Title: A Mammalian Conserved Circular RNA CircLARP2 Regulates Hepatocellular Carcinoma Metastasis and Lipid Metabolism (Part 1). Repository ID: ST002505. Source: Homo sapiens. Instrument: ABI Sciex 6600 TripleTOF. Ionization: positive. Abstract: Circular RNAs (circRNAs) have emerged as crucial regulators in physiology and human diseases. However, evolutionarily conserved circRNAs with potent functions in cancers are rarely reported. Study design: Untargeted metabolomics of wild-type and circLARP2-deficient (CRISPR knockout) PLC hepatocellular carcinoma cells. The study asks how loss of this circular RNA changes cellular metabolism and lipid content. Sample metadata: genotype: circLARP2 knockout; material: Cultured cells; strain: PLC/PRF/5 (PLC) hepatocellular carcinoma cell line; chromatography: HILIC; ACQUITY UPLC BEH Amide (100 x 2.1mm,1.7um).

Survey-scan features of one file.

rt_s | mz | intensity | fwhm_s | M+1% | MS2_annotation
30 | 398.237 | 2.1e5 | 5 | 22 |
30 | 244.190 | 1.5e5 | 4 | 15 |
30 | 337.199 | 1.4e5 | 4 | 13 | C19H29O5+
30 | 321.314 | 1.0e5 | 4 | 22 |
30 | 310.308 | 9.0e4 | 4 | 24 |
30 | 171.102 | 7.3e4 | 3 | - |
30 | 209.152 | 5.9e4 | 4 | - |
30 | 421.316 | 5.5e4 | 3 | 32 |
30 | 211.169 | 5.3e4 | 4 | - |
30 | 193.158 | 5.1e4 | 4 | - |
30 | 173.131 | 4.6e4 | 4 | - |
30 | 208.169 | 4.3e4 | 4 | - |
30 | 414.213 | 4.0e4 | 2 | - |
30 | 198.184 | 3.9e4 | 4 | - |
30 | 191.143 | 3.6e4 | 4 | - |
30 | 175.147 | 3.4e4 | 6 | - |
30 | 181.158 | 2.4e4 | 3 | - |
30 | 127.075 | 2.0e4 | 3 | - |
31 | 485.289 | 2.1e6 | 3 | 29 |
31 | 341.304 | 1.1e6 | 4 | - |
31 | 280.262 | 2.7e5 | 4 | 21 |
31 | 507.270 | 2.6e5 | 4 | 31 |
31 | 256.262 | 2.5e5 | 4 | 18 |
31 | 359.313 | 2.1e5 | 4 | 24 | MG 18:0, C21H42O4 [M+H]+
31 | 502.314 | 2.0e5 | 3 | 34 | C29H44NO6+
31 | 133.100 | 1.5e5 | 4 | - |
31 | 267.267 | 1.2e5 | 3 | - |
31 | 189.111 | 8.8e4 | 3 | - | C9H17O4+
31 | 352.319 | 8.7e4 | 4 | 29 |
31 | 523.240 | 7.8e4 | 3 | 39 |
31 | 149.096 | 7.1e4 | 3 | 18 |
31 | 265.250 | 6.4e4 | 4 | 26 |
31 | 351.178 | 6.0e4 | 3 | - |
31 | 263.235 | 5.7e4 | 4 | 19 |
31 | 354.334 | 5.4e4 | 4 | 26 |
31 | 155.105 | 4.8e4 | 3 | - |
31 | 153.092 | 4.2e4 | 3 | - |
31 | 109.101 | 3.7e4 | 4 | - |
31 | 247.241 | 3.0e4 | 4 | - |
31 | 249.257 | 2.9e4 | 3 | - |
31 | 91.053 | 2.6e4 | 4 | - |
31 | 467.276 | 2.6e4 | 3 | 30 |
31 | 530.342 | 2.0e4 | 7 | 35 |
32 | 313.273 | 4.8e5 | 4 | 16 |
32 | 355.283 | 2.8e5 | 2 | - |
32 | 336.326 | 2.0e5 | 3 | 19 |
32 | 331.283 | 6.9e4 | 4 | - |
32 | 217.107 | 5.1e4 | 4 | 24 |
32 | 239.235 | 5.0e4 | 3 | - | C16H31O+
32 | 319.298 | 4.3e4 | 4 | - |
32 | 298.273 | 4.2e4 | 3 | - |
32 | 225.136 | 3.2e4 | 3 | - |
32 | 332.286 | 2.6e4 | 3 | - |
32 | 334.307 | 2.2e4 | 4 | - |
33 | 355.062 | 2.2e5 | 2 | - |
33 | 300.289 | 1.3e5 | 2 | - |
33 | 296.257 | 1.0e5 | 3 | - |
33 | 294.241 | 4.0e4 | 4 | - |
33 | 373.292 | 3.1e4 | 3 | - |
33 | 415.210 | 2.5e4 | 5 | 28 |
33 | 327.251 | 2.3e4 | 3 | - |
33 | 254.247 | 7.7e4 | 3 | - |
33 | 278.247 | 5.5e4 | 3 | - |
33 | 120.081 | 4.3e4 | 2 | - |
33 | 207.159 | 2.2e4 | 2 | - |
33 | 526.430 | 2.2e4 | 2 | - |
34 | 387.307 | 9.0e4 | 4 | - |
34 | 251.184 | 5.2e4 | 4 | - |
34 | 219.112 | 4.9e4 | 3 | - |
34 | 435.392 | 3.9e4 | 4 | - |
34 | 325.247 | 3.3e4 | 3 | 32 |
34 | 237.169 | 2.7e4 | 2 | - |
34 | 295.211 | 2.7e4 | 2 | - |
34 | 570.455 | 2.7e4 | 4 | - |
34 | 614.481 | 2.7e4 | 3 | - |
34 | 309.225 | 2.5e4 | 4 | - |
34 | 330.247 | 2.2e4 | 2 | - |
34 | 600.466 | 2.0e4 | 4 | - |
35 | 806.563 | 4.6e4 | 3 | 47 |
35 | 792.585 | 3.1e4 | 3 | 50 |
35 | 760.584 | 9.8e5 | 4 | 41 |
35 | 732.553 | 6.1e5 | 4 | 39 |
35 | 786.599 | 3.2e5 | 3 | 43 | PC 36:2, C44H84NO8P [M+H]+
35 | 758.568 | 3.2e5 | 4 | 41 |
35 | 784.582 | 6.0e4 | 3 | 43 |
35 | 782.564 | 5.9e4 | 4 | 47 |
35 | 718.568 | 4.6e4 | 4 | 34 |
35 | 744.585 | 4.5e4 | 4 | 53 |
35 | 730.535 | 4.4e4 | 3 | 49 | C40H77NO8P+
35 | 808.577 | 4.4e4 | 3 | 41 |
35 | 747.571 | 3.1e4 | 3 | - |
35 | 716.552 | 2.7e4 | 4 | 50 | PC O-32:2, C40H78NO7P [M+H]+
35 | 766.566 | 2.1e4 | 3 | 55 |
35 | 756.547 | 2.1e4 | 2 | - | C42H78NO8P [M+H]+
35 | 780.542 | 2.1e4 | 4 | - |
35 | 754.530 | 2.0e4 | 3 | - |
36 | 706.533 | 5.0e4 | 3 | 38 | PC 30:0, C38H76NO8P [M+H]+
36 | 184.073 | 3.9e4 | 6 | 8 |
37 | 330.336 | 9.8e5 | 2 | - | C20H44NO2+
37 | 358.366 | 2.2e5 | 3 | - | C22H48NO2+
37 | 356.351 | 1.1e5 | 4 | 25 | C22H46NO2+
37 | 290.269 | 1.0e5 | 3 | 17 |
37 | 374.362 | 2.9e4 | 5 | 25 |
37 | 704.525 | 2.1e4 | 6 | - | C38H74NO8P [M+H]+
37 | 485.501 | 2.1e4 | 3 | 34 |
38 | 302.304 | 1.5e6 | 3 | 15 |
38 | 346.329 | 6.7e4 | 3 | 21 |
38 | 316.318 | 4.0e4 | 3 | 23 | C19H42NO2+
38 | 362.325 | 6.0e4 | 3 | 28 |
38 | 288.289 | 2.8e4 | 4 | 21 |
39 | 274.274 | 3.8e6 | 3 | 13 |
39 | 318.298 | 2.6e5 | 3 | 21 |
39 | 284.329 | 2.0e4 | 3 | - |
40 | 703.571 | 7.7e4 | 4 | 47 |
40 | 319.300 | 3.3e4 | 6 | 24 |
42 | 219.173 | 2.8e4 | 9 | 21 |
44 | 246.242 | 1.6e5 | 8 | 15 | C14H32NO2+
47 | 102.054 | 2.3e4 | 7 | 6 |
47 | 288.289 | 2.1e4 | 14 | 21 |
49 | 331.339 | 1.1e5 | 17 | 9 |
49 | 325.247 | 1.9e4 | 3 | 24 |
50 | 134.080 | 9.5e4 | 6 | 5 | C5H12NO3+
50 | 116.070 | 6.6e4 | 7 | 6 | C5H10NO2+
50 | 74.060 | 2.2e4 | 10 | 4 |
53 | 346.331 | 2.2e4 | 16 | - |
54 | 79.020 | 1.1e5 | 7 | 3 |
58 | 318.299 | 1.2e5 | 10 | - |
58 | 276.280 | 2.7e4 | 11 | - |
58 | 243.086 | 3.0e4 | 8 | - | lumichrome, C12H10N4O2 [M+H]+
60 | 80.049 | 6.8e4 | 7 | 5 |
60 | 123.054 | 1.9e6 | 8 | 6 |
60 | 195.122 | 2.1e4 | 11 | 8 |
65 | 356.351 | 7.4e4 | 6 | 29 |
66 | 358.366 | 1.8e5 | 5 | 22 |
66 | 120.065 | 3.6e4 | 11 | 7 |
67 | 239.148 | 1.4e5 | 13 | 11 |
68 | 330.337 | 6.7e5 | 5 | 18 |
70 | 316.320 | 3.5e4 | 7 | 21 | C19H42NO2+
70 | 355.062 | 1.1e5 | 40 | - |
72 | 302.306 | 1.1e6 | 5 | 16 |
72 | 356.065 | 2.4e4 | 42 | 32 |
73 | 388.252 | 2.5e4 | 14 | - |
73 | 288.289 | 2.4e4 | 6 | 20 |
74 | 283.175 | 1.7e5 | 14 | 15 | C12H26O7 [M+H]+
74 | 300.201 | 5.7e4 | 14 | 19 | C12H26O7 [M+NH4]+
75 | 346.330 | 3.6e4 | 8 | 26 |
75 | 232.169 | 2.8e4 | 108 | - |
76 | 274.274 | 3.7e6 | 7 | 13 |
76 | 130.086 | 6.4e4 | 10 | - |
79 | 318.299 | 1.8e5 | 7 | 22 |
81 | 356.067 | 2.1e4 | 6 | - |
82 | 362.324 | 3.0e4 | 9 | 26 |
83 | 246.242 | 5.5e5 | 7 | 14 | C14H32NO2+
83 | 344.226 | 9.7e4 | 14 | 16 |
83 | 327.201 | 8.2e4 | 16 | 17 |
90 | 388.253 | 7.4e4 | 16 | 17 |
90 | 150.054 | 2.4e4 | 18 | 14 | C8H8NO2+
91 | 371.226 | 3.3e4 | 13 | 18 |
92 | 219.213 | 2.3e4 | 18 | 12 |
93 | 218.211 | 1.7e5 | 14 | 13 | C12H28NO2+
97 | 262.238 | 7.4e4 | 16 | 14 |
98 | 298.097 | 6.6e5 | 15 | 11 | 5'-methylthioadenosine, C11H15N5O3S [M+H]+
98 | 432.280 | 4.5e4 | 14 | - |
99 | 290.269 | 1.3e5 | 12 | 17 |
99 | 136.061 | 6.1e4 | 16 | 8 |
99 | 61.039 | 2.1e4 | 9 | - |
102 | 144.065 | 2.2e4 | 14 | - | C6H10NO3+
107 | 476.305 | 3.0e4 | 12 | 24 |
111 | 170.081 | 2.3e5 | 28 | - | pyridoxine, C8H11NO3 [M+H]+
111 | 134.060 | 3.4e4 | 30 | - |
111 | 152.070 | 1.1e5 | 28 | 8 |
112 | 282.278 | 2.9e4 | 7 | 18 |
113 | 202.180 | 3.7e4 | 10 | 11 | 4-Hydroxy-1-(2-hydroxyethyl)-2,2,6,6-tetramethylpiperidine, C11H23NO2 [M+H]+
115 | 520.330 | 2.1e4 | 11 | 23 | C22H50NO12+
116 | 226.180 | 3.0e4 | 10 | - |
124 | 758.568 | 4.9e4 | 13 | 44 | PC 34:2, C42H80NO8P [M+H]+
126 | 732.553 | 1.1e5 | 11 | 37 |
128 | 167.092 | 5.7e4 | 11 | 9 | C7H11N4O+
131 | 234.186 | 5.2e4 | 5 | 15 |
131 | 367.132 | 1.9e5 | 13 | - |
134 | 160.042 | 3.6e4 | 11 | 9 |
134 | 286.310 | 9.0e4 | 4 | 18 |
134 | 335.105 | 3.3e4 | 10 | 19 | Penicillin G, C16H18N2O4S [M+H]+
134 | 368.135 | 2.9e4 | 14 | - |
134 | 176.070 | 2.3e4 | 11 | 13 |
134 | 357.086 | 2.2e4 | 9 | 19 |
137 | 258.278 | 2.0e5 | 4 | 14 |
138 | 242.284 | 2.0e4 | 4 | 19 |
139 | 790.573 | 3.7e4 | 4 | 47 | PC O-38:7, C46H80NO7P [M+H]+
139 | 792.586 | 3.1e4 | 6 | 47 | PC O-38:6, C46H82NO7P [M+H]+
139 | 766.571 | 2.4e4 | 5 | 44 | C44H81NO7P+
139 | 832.580 | 2.0e4 | 5 | 53 | PC 40:7, C48H82NO8P [M+H]+
141 | 806.567 | 5.8e4 | 4 | 50 | PC 38:6, C46H80NO8P [M+H]+
141 | 230.247 | 4.8e5 | 3 | 12 |
141 | 808.581 | 4.2e4 | 6 | 41 |
142 | 782.566 | 5.8e4 | 8 | 43 |
143 | 786.600 | 3.6e5 | 5 | 42 |
143 | 784.582 | 5.9e4 | 5 | 41 |
143 | 744.584 | 4.7e4 | 6 | 44 |
143 | 716.556 | 2.9e4 | 5 | 43 |
144 | 758.567 | 2.8e5 | 5 | 43 |
144 | 772.581 | 2.4e4 | 5 | 53 |
145 | 760.584 | 9.9e5 | 6 | 44 |
146 | 130.159 | 1.3e5 | 4 | 10 |
146 | 730.535 | 4.1e4 | 5 | 44 | C40H77NO8P+
146 | 718.565 | 3.5e4 | 7 | 47 |
146 | 184.073 | 2.8e4 | 9 | 9 | C5H15NO4P+
146 | 747.577 | 2.6e4 | 5 | 35 |
147 | 732.553 | 6.7e5 | 5 | 40 |
147 | 754.531 | 3.2e4 | 6 | 43 |
148 | 704.521 | 4.9e4 | 5 | 41 |
148 | 202.217 | 2.6e4 | 3 | 14 |
148 | 706.537 | 7.6e4 | 5 | 36 | C38H76NO8P [M+H]+
150 | 678.503 | 2.6e4 | 4 | 37 | C36H72NO8P [M+H]+
152 | 367.131 | 3.8e4 | 6 | 19 |
154 | 335.105 | 4.2e4 | 8 | 17 | Penicillin G, C16H18N2O4S [M+H]+
154 | 176.070 | 3.1e4 | 8 | 11 |
154 | 357.087 | 6.1e4 | 7 | 16 |
154 | 160.042 | 4.1e4 | 8 | 7 |
157 | 318.299 | 2.3e4 | 4 | 22 |
158 | 650.438 | 2.8e4 | 4 | 34 |
167 | 115.068 | 2.1e4 | 11 | 12 |
167 | 725.554 | 2.0e4 | 13 | 39 |
167 | 426.355 | 9.2e4 | 4 | 29 | C25H48NO4+
169 | 114.065 | 4.3e5 | 10 | - | C4H8N3O+
169 | 227.122 | 3.5e4 | 3 | - |
169 | 268.103 | 4.1e6 | 10 | 10 |
169 | 400.341 | 1.8e5 | 4 | 27 | C23H46NO4+
170 | 267.277 | 2.2e4 | 6 | - |
170 | 398.325 | 7.0e4 | 3 | 20 | CAR 16:1, C23H43NO4 [M+H]+
170 | 398.145 | 2.3e4 | 6 | - |
171 | 136.061 | 2.7e5 | 12 | - |
171 | 210.133 | 3.9e4 | 12 | - |
173 | 372.308 | 1.3e5 | 4 | 26 |
174 | 729.585 | 2.2e4 | 5 | 47 |
175 | 152.069 | 2.8e4 | 3 | 8 |
176 | 703.574 | 1.6e6 | 4 | 37 |
176 | 184.073 | 9.0e4 | 5 | 5 |
176 | 702.558 | 8.4e4 | 4 | - |
176 | 689.556 | 9.4e4 | 4 | 45 |
177 | 675.541 | 2.0e5 | 3 | 37 |
177 | 309.126 | 7.3e4 | 6 | 19 |
177 | 508.371 | 2.0e4 | 7 | - |
178 | 344.278 | 2.7e4 | 4 | 22 | C19H38NO4+
179 | 466.326 | 3.2e4 | 3 | 24 |
179 | 506.357 | 2.8e4 | 4 | 33 | C26H53NO6P+
179 | 544.335 | 2.7e4 | 5 | - |
180 | 480.343 | 1.3e5 | 4 | 27 | LPC O-16:1, C24H50NO6P [M+H]+
183 | 164.056 | 4.8e4 | 15 | - | C6H5N5O [M+H]+
183 | 568.338 | 1.7e5 | 4 | 29 |
183 | 331.203 | 3.4e4 | 4 | 20 |
184 | 544.338 | 8.7e4 | 3 | 31 | C26H52NNaO7P+
184 | 550.381 | 2.4e4 | 4 | 31 | LPC 20:1, C28H56NO7P [M+H]+
185 | 546.351 | 3.4e4 | 5 | 26 |
186 | 522.355 | 1.7e6 | 3 | 24 | LPC 18:1, C26H52NO7P [M+H]+
187 | 510.352 | 3.1e4 | 4 | 23 |
187 | 521.336 | 2.3e4 | 4 | - |
187 | 309.125 | 1.9e5 | 3 | 20 |
187 | 520.336 | 9.0e4 | 4 | 27 | LPC 18:2, C26H50NO7P [M+H]+
187 | 508.337 | 4.5e4 | 3 | 27 |
187 | 438.297 | 3.0e4 | 5 | 33 |
187 | 468.308 | 2.5e4 | 4 | - | LPC 14:0, C22H46NO7P [M+H]+
188 | 496.339 | 1.5e6 | 3 | 25 | LPC 16:0, C24H50NO7P [M+H]+
189 | 217.106 | 2.0e4 | 7 | - |
190 | 494.323 | 5.4e5 | 4 | 22 |
191 | 526.290 | 3.0e4 | 3 | 31 |
192 | 468.306 | 1.1e5 | 3 | 20 |
192 | 238.106 | 3.3e4 | 4 | 12 | C12H16NO4+
192 | 192.101 | 2.3e4 | 4 | 13 |
192 | 388.225 | 2.2e4 | 5 | 22 |
193 | 233.095 | 2.2e4 | 10 | 17 | C9H17N2O3S+
194 | 74.095 | 1.3e5 | 3 | 4 |
194 | 480.307 | 3.9e4 | 4 | 22 | LPE 18:1, C23H46NO7P [M+H]+
196 | 627.533 | 3.2e5 | 4 | 36 |
196 | 625.517 | 2.1e5 | 4 | 37 |
198 | 599.502 | 7.3e4 | 4 | 39 |
198 | 601.517 | 4.7e4 | 4 | 36 |
199 | 603.532 | 1.3e5 | 4 | 36 |
200 | 575.502 | 4.9e4 | 4 | 37 |
201 | 577.517 | 3.4e4 | 4 | 32 |
201 | 158.117 | 2.5e4 | 4 | 6 |
202 | 277.118 | 4.4e4 | 3 | 14 |
202 | 160.075 | 2.3e4 | 3 | 12 |
208 | 263.069 | 2.2e4 | 4 | 9 |
208 | 247.107 | 1.8e5 | 4 | 12 | N-Acetyltryptophan, C13H14N2O3 [M+H]+
208 | 201.101 | 6.2e4 | 4 | 12 |
208 | 188.070 | 4.9e4 | 4 | - |
208 | 229.096 | 4.5e4 | 4 | 13 |
208 | 205.096 | 3.2e4 | 5 | 12 |
208 | 159.090 | 2.3e4 | 4 | 10 |
209 | 377.144 | 3.2e4 | 4 | 17 | Riboflavin, C17H20N4O6 [M+H]+
211 | 104.106 | 2.6e6 | 4 | 5 |
215 | 137.045 | 2.3e5 | 7 | 5 |
219 | 219.079 | 4.1e4 | 4 | 8 | C8H15N2O3S+
220 | 275.142 | 8.6e4 | 4 | 11 |
221 | 233.058 | 2.3e4 | 6 | 11 | C8H13N2O4S+
222 | 254.102 | 3.3e5 | 4 | 11 |
222 | 208.095 | 1.9e5 | 4 | 12 |
222 | 332.163 | 1.8e5 | 5 | 14 |
222 | 236.091 | 3.2e4 | 3 | 16 |
223 | 136.075 | 2.6e5 | 3 | - |
223 | 224.090 | 2.6e5 | 4 | 10 |
223 | 178.086 | 2.5e5 | 4 | 10 |
223 | 182.080 | 2.1e5 | 3 | 10 | Tyrosine, C9H11NO3 [M+H]+
223 | 210.079 | 1.7e5 | 4 | 8 |
223 | 205.064 | 1.3e5 | 4 | - |
223 | 206.079 | 5.5e4 | 4 | 14 |
223 | 165.054 | 5.2e4 | 3 | - |
223 | 119.049 | 2.4e4 | 3 | 10 |
223 | 91.053 | 2.4e4 | 3 | 8 | C7H7+
223 | 243.134 | 2.8e4 | 3 | 13 |
226 | 215.048 | 6.1e4 | 4 | 9 | C8H11N2O3S+
233 | 191.048 | 3.9e5 | 4 | 6 | C6H11N2O3S+
233 | 88.021 | 3.7e4 | 5 | 4 | C3H6NS+
233 | 174.021 | 2.7e4 | 4 | 8 |
233 | 213.029 | 2.0e4 | 4 | - | C6H10N2NaO3S+
234 | 271.074 | 2.4e4 | 10 | 15 |
235 | 246.170 | 4.9e5 | 7 | 11 |
238 | 256.104 | 6.6e4 | 5 | 10 |
239 | 137.070 | 3.0e5 | 11 | 7 |
239 | 235.074 | 4.1e4 | 5 | 13 | C8H15N2O4S+
242 | 222.079 | 4.1e4 | 5 | 10 |
242 | 583.323 | 3.0e4 | 3 | 28 |
242 | 341.305 | 2.7e4 | 4 | 23 |
242 | 276.049 | 3.9e4 | 11 | 11 |
242 | 244.061 | 3.7e4 | 4 | 10 |
242 | 169.060 | 2.2e4 | 5 | - | C7H9N2O3+
243 | 215.049 | 6.4e4 | 5 | 11 |
244 | 238.093 | 4.6e4 | 10 | - |
248 | 173.079 | 3.2e4 | 6 | - |
249 | 232.154 | 2.6e6 | 4 | 9 | C11H22NO4+
249 | 120.080 | 8.9e5 | 7 | 8 | C8H10N+
249 | 244.079 | 5.1e5 | 5 | 8 |
249 | 166.085 | 4.3e5 | 6 | 10 | Phenylalanine, C9H11NO2 [M+H]+
249 | 103.053 | 7.5e4 | 6 | 6 | C8H7+
249 | 465.167 | 3.9e4 | 5 | 18 |
249 | 188.070 | 4.9e5 | 5 | 11 |
249 | 205.096 | 1.5e5 | 5 | 12 |
249 | 222.096 | 5.2e4 | 5 | - | C8H16NO6+
249 | 146.060 | 4.3e4 | 5 | 11 |
249 | 168.064 | 3.8e4 | 7 | 10 |
249 | 159.091 | 2.7e4 | 5 | 16 |
249 | 118.065 | 2.2e4 | 5 | - |
250 | 204.086 | 1.4e5 | 5 | - |
250 | 186.075 | 8.0e4 | 5 | 9 |
250 | 138.054 | 7.8e4 | 5 | 10 | C7H8NO2+
250 | 144.066 | 2.0e4 | 6 | - |
251 | 189.072 | 3.9e4 | 6 | 12 |
251 | 260.054 | 5.5e5 | 4 | 7 |
251 | 243.052 | 2.3e4 | 4 | - |
252 | 104.106 | 5.9e5 | 5 | 5 |
253 | 281.009 | 1.0e5 | 4 | 12 |
253 | 132.101 | 2.2e5 | 5 | 6 |
253 | 86.096 | 1.9e5 | 5 | 5 |
253 | 241.998 | 1.6e5 | 6 | 8 |
253 | 614.081 | 2.4e4 | 4 | 27 |
255 | 546.112 | 1.6e5 | 4 | 17 |
255 | 580.096 | 6.2e4 | 4 | 23 |
255 | 411.047 | 2.3e4 | 4 | 18 |
256 | 475.039 | 1.5e5 | 4 | 13 |
256 | 377.064 | 1.5e5 | 6 | 13 |
256 | 509.022 | 3.0e4 | 4 | 19 |
256 | 840.043 | 2.8e4 | 3 | 27 |
256 | 742.065 | 2.0e4 | 3 | - |
257 | 208.012 | 5.6e5 | 6 | 6 |
257 | 768.969 | 5.4e4 | 3 | 23 |
257 | 670.994 | 4.7e4 | 3 | 18 |
257 | 573.013 | 2.0e4 | 4 | 19 |
258 | 403.967 | 2.5e5 | 5 | 10 |
258 | 305.990 | 2.3e5 | 4 | 8 |
258 | 437.949 | 2.3e4 | 6 | 17 |
258 | 697.897 | 1.5e5 | 8 | 17 |
258 | 599.918 | 1.2e5 | 5 | 14 |
258 | 501.940 | 3.9e4 | 9 | 18 |
261 | 626.825 | 9.6e5 | 5 | 10 |
261 | 430.869 | 2.2e5 | 5 | 8 |
261 | 630.819 | 8.0e4 | 5 | 17 |
261 | 724.798 | 8.0e4 | 5 | 19 |
261 | 822.774 | 5.7e4 | 5 | 21 |
261 | 532.841 | 5.6e4 | 6 | 12 |
261 | 336.888 | 3.6e4 | 6 | 11 |
261 | 920.751 | 3.4e4 | 4 | 25 |
261 | 1018.730 | 2.3e4 | 5 | 32 |
262 | 234.916 | 2.2e6 | 6 | 3 |
262 | 332.893 | 1.5e6 | 6 | 5 |
262 | 136.939 | 8.9e5 | 6 | 2 |
262 | 528.847 | 8.6e5 | 5 | 9 |
262 | 336.892 | 3.5e4 | 6 | 11 |
262 | 238.912 | 2.8e4 | 7 | 4 |
263 | 701.891 | 2.3e4 | 8 | 20 |
264 | 768.971 | 4.9e4 | 3 | 19 |
264 | 176.874 | 3.1e4 | 12 | - |
264 | 208.013 | 6.0e5 | 3 | 6 |
264 | 377.063 | 1.7e5 | 3 | 13 |
264 | 475.040 | 1.4e5 | 3 | 13 |
264 | 840.041 | 2.4e4 | 2 | - |
264 | 573.014 | 2.1e4 | 3 | 16 |
265 | 546.114 | 1.5e5 | 3 | 11 |
265 | 433.029 | 2.1e4 | 3 | 13 |
266 | 156.041 | 9.9e5 | 5 | 5 |
